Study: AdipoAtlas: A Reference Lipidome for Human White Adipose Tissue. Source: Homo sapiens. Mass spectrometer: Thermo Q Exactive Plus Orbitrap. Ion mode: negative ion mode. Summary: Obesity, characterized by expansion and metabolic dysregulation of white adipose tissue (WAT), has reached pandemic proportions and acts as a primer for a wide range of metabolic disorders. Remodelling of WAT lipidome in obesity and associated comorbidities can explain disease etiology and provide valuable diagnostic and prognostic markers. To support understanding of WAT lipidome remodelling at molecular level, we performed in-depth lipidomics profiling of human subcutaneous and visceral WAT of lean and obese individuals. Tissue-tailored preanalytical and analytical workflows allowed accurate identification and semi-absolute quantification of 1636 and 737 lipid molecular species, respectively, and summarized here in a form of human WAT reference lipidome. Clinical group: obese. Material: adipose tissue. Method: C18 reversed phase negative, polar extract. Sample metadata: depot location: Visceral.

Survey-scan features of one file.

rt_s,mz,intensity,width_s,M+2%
868,566.903,7.3e4,73,-
868,481.445,7.2e4,10,-
868,526.430,6.5e4,7,-
868,356.924,5.8e4,98,-
868,854.830,5.2e4,10,-
868,848.544,4.9e4,6,-
868,625.364,4.5e4,12,-
868,634.890,4.2e4,22,-
868,589.901,4.1e4,16,-
868,537.900,3.7e4,73,-
869,520.910,4.0e5,96,-
869,317.951,9.2e4,112,-
869,604.872,6.3e4,72,-
869,216.937,4.9e4,7,-
869,447.909,6.0e4,93,-
869,264.934,4.7e4,82,-
870,356.888,3.8e4,10,-
872,216.937,4.6e4,4,-
874,1207.766,7.1e4,10,38
874,552.463,1.9e5,10,7
875,542.434,4.3e4,11,-
876,216.937,4.6e4,4,-
876,819.518,3.9e4,11,-
878,709.506,5.2e4,13,-
878,693.471,4.8e4,19,-
878,722.544,4.1e4,11,-
878,878.584,4.0e4,9,-
879,505.372,4.0e4,9,-
880,158.978,6.6e5,33,-
880,787.522,4.3e5,12,12
880,855.509,2.1e5,12,13
880,923.497,1.1e5,13,15
880,659.511,6.2e4,12,-
880,991.484,6.0e4,10,-
880,769.502,4.0e4,10,-
881,849.492,4.5e4,11,-
883,134.865,1.1e6,4,-
885,134.865,1.2e6,4,-
885,178.978,3.6e5,28,-
888,1151.705,5.7e4,9,-
888,814.541,1.7e5,17,-
888,160.976,9.7e4,9,-
888,722.497,5.4e4,15,-
888,875.508,4.5e4,11,-
888,746.507,3.9e4,11,-
890,882.528,9.9e4,13,-
890,748.559,4.8e4,14,-
892,881.525,2.2e5,16,-
893,653.515,2.3e5,9,-
893,949.512,1.1e5,13,-
893,735.521,5.5e4,12,28
893,815.544,4.4e4,17,-
895,134.865,1.1e6,8,-
895,813.537,3.8e5,17,-
895,685.525,7.2e4,10,-
895,795.518,5.6e4,10,-
895,1017.499,5.4e4,18,-
895,950.515,4.8e4,18,-
895,1011.482,3.9e4,12,-
895,803.509,3.9e4,12,-
901,134.865,1.2e6,9,-
901,545.453,9.1e5,13,5
901,554.459,4.1e5,11,7
901,482.457,3.0e5,9,-
901,596.451,2.7e5,13,7
901,748.513,1.8e5,18,13
901,553.463,1.1e5,12,-
901,798.529,8.7e4,11,-
901,132.118,5.4e4,9,-
901,643.444,5.4e4,13,-
901,627.380,4.5e4,15,-
901,724.872,3.9e4,26,-
901,786.843,3.8e4,24,-
901,598.427,5.9e4,12,-
903,180.973,4.6e5,3,-
903,642.441,1.5e5,13,-
904,178.978,2.3e5,7,-
904,483.460,7.3e4,11,-
904,637.520,5.8e4,10,-
905,528.489,6.5e4,8,-
906,216.937,4.4e4,13,-
906,799.532,3.9e4,14,-
907,134.866,6.1e5,7,-
908,857.518,1.8e5,9,-
908,874.560,1.5e5,13,15
908,572.489,9.5e4,19,-
908,839.505,4.2e4,9,-
909,263.877,5.1e4,120,-
909,771.518,2.7e5,11,16
912,505.370,4.2e4,10,-
912,158.975,6.9e5,20,-
912,577.332,5.2e4,11,-
913,158.978,7.0e5,24,-
913,138.860,1.5e5,427,-
913,540.463,4.7e4,10,-
913,232.764,4.2e4,20,-
913,883.534,2.0e5,10,-
913,230.766,4.4e4,18,-
914,419.353,2.3e5,9,-
914,588.837,3.8e4,17,-
915,402.885,5.7e4,61,-
915,316.948,1.2e6,77,-
915,146.966,7.1e4,38,-
916,656.885,6.8e4,31,-
916,216.937,4.8e4,7,-
916,420.356,5.7e4,9,-
917,774.529,4.0e5,19,-
917,776.535,4.4e4,17,-
917,158.978,7.1e5,19,-
917,160.976,1.1e5,34,-
917,910.504,3.8e4,15,-
920,775.532,1.8e5,15,-
920,842.516,7.0e4,16,15
921,721.550,7.0e4,17,-
923,216.937,5.0e4,4,-
924,859.534,4.3e4,10,-
924,800.545,6.0e5,19,-
924,707.487,5.8e4,22,-
924,598.505,5.2e4,9,-
927,850.560,4.1e5,19,17
927,937.511,5.0e4,13,-
929,733.550,1.2e6,13,-
929,801.536,1.5e5,11,-
929,735.557,1.2e5,13,-
929,869.523,9.7e4,14,-
931,870.527,4.9e4,13,-
931,734.554,5.4e5,13,-
931,802.540,8.0e4,13,-
931,918.548,7.3e4,18,-
931,769.502,4.1e4,10,-
932,160.976,9.4e4,2,-
934,135.011,4.4e4,59,-
935,216.937,3.7e4,38,-
935,1173.760,2.2e5,9,-
936,160.976,9.1e4,5,-
939,892.532,1.1e5,12,-
939,538.484,8.8e4,10,-
939,960.519,7.9e4,12,-
939,762.508,5.4e4,11,-
940,824.545,7.1e5,13,-
940,828.566,7.9e4,22,-
940,893.535,6.9e4,14,-
942,745.502,4.2e4,9,-
943,780.518,5.4e4,15,-
945,160.976,9.4e4,4,-
945,962.535,4.5e4,17,-
945,826.561,4.2e5,18,-
945,764.564,4.5e4,8,-
945,759.566,4.0e4,12,-
947,1175.776,2.0e5,9,39
948,792.518,4.0e4,13,-
948,827.564,2.4e5,19,-
948,894.548,9.5e4,18,18
948,763.560,9.2e4,13,-
948,762.529,6.7e4,12,-
948,806.534,4.2e4,13,-
949,812.545,5.7e4,13,-
950,206.973,3.9e5,62,-
950,115.021,5.2e4,38,-
950,178.978,4.0e5,59,-
950,204.017,9.5e4,9,-
952,158.975,9.1e5,22,-
952,519.386,3.6e5,8,5
952,801.549,2.5e5,18,-
952,205.014,1.3e5,10,-
952,868.532,1.1e5,16,-
952,518.390,9.8e4,8,-
952,105.017,9.6e4,17,-
952,591.348,5.9e4,10,-
952,156.981,5.9e4,23,-
952,104.021,5.0e4,12,-
952,736.492,4.7e4,10,-
952,936.519,4.6e4,18,-
952,813.549,3.8e4,9,-
953,136.863,7.7e5,71,-
953,310.931,6.5e5,22,-
953,625.449,5.3e4,8,-
953,160.935,1.0e5,15,-
953,221.025,6.9e4,58,-
955,100.905,2.1e5,467,-
956,586.505,1.3e5,10,11
958,1068.668,7.5e4,10,20
958,204.124,6.0e4,21,-
959,1012.496,4.5e4,10,-
961,944.509,9.3e4,11,-
961,622.466,7.2e4,9,-
961,668.456,5.4e4,7,-
961,798.505,4.0e4,11,-
961,876.521,1.5e5,11,-
963,165.979,1.2e5,21,-
963,544.450,8.1e5,9,32
963,100.933,4.6e5,23,-
963,808.534,4.3e5,12,-
963,572.472,1.4e5,7,-
963,159.975,1.1e5,33,-
963,136.872,8.7e4,7,-
964,180.973,5.9e5,64,-
964,116.921,9.7e4,31,-
964,134.875,7.9e4,5,-
964,157.012,1.4e5,63,-
